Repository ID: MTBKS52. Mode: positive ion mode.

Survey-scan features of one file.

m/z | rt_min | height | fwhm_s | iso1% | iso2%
141.961 | 3.87 | 2.7e1 | 3 | - | -
600.066 | 3.88 | 4.2e1 | 3 | 59 | -
567.501 | 3.89 | 6.8e1 | 4 | - | -
1694.320 | 3.89 | 3.8e1 | 2 | - | -
171.998 | 3.89 | 1.0e1 | 7 | - | -
463.156 | 3.90 | 5.7e1 | 3 | - | -
637.093 | 3.91 | 1.7e1 | 4 | - | -
1231.150 | 3.91 | 1.3e1 | 4 | - | -
1175.224 | 3.92 | 3.8e1 | 3 | - | -
486.238 | 3.92 | 2.6e1 | 3 | - | -
725.045 | 3.92 | 1.5e1 | 4 | - | -
385.111 | 3.92 | 3.2e1 | 3 | - | -
610.342 | 3.92 | 2.5e1 | 3 | - | -
706.054 | 3.92 | 1.5e1 | 3 | - | -
637.565 | 3.92 | 1.2e1 | 3 | - | -
627.119 | 3.93 | 5.8e1 | 5 | - | -
447.062 | 3.93 | 4.9e1 | 3 | - | -
644.120 | 3.93 | 4.8e1 | 4 | - | -
635.088 | 3.93 | 4.6e1 | 3 | - | -
634.114 | 3.93 | 3.6e1 | 4 | - | -
630.068 | 3.93 | 1.3e1 | 3 | - | -
754.005 | 3.94 | 1.7e1 | 3 | - | -
516.116 | 3.95 | 3.1e1 | 3 | - | -
787.157 | 3.95 | 2.3e1 | 4 | - | -
640.231 | 3.97 | 6.1e1 | 4 | - | -
177.051 | 3.97 | 1.6e1 | 6 | - | -
145.934 | 3.97 | 1.1e1 | 6 | - | -
102.017 | 3.97 | 1.7e1 | 6 | - | -
461.223 | 3.97 | 1.4e1 | 3 | - | -
130.970 | 3.98 | 5.1e1 | 23 | - | -
291.163 | 3.99 | 6.7e1 | 3 | - | -
175.150 | 3.99 | 4.1e1 | 4 | - | -
617.117 | 3.99 | 1.8e1 | 3 | - | -
577.113 | 4.00 | 2.6e1 | 3 | - | -
171.992 | 4.00 | 1.0e1 | 4 | - | -
112.018 | 4.01 | 1.5e1 | 5 | - | -
128.959 | 4.02 | 3.3e1 | 10 | - | -
102.021 | 4.02 | 2.1e1 | 13 | - | -
130.013 | 4.02 | 1.2e1 | 8 | - | -
111.024 | 4.02 | 2.5e1 | 14 | - | -
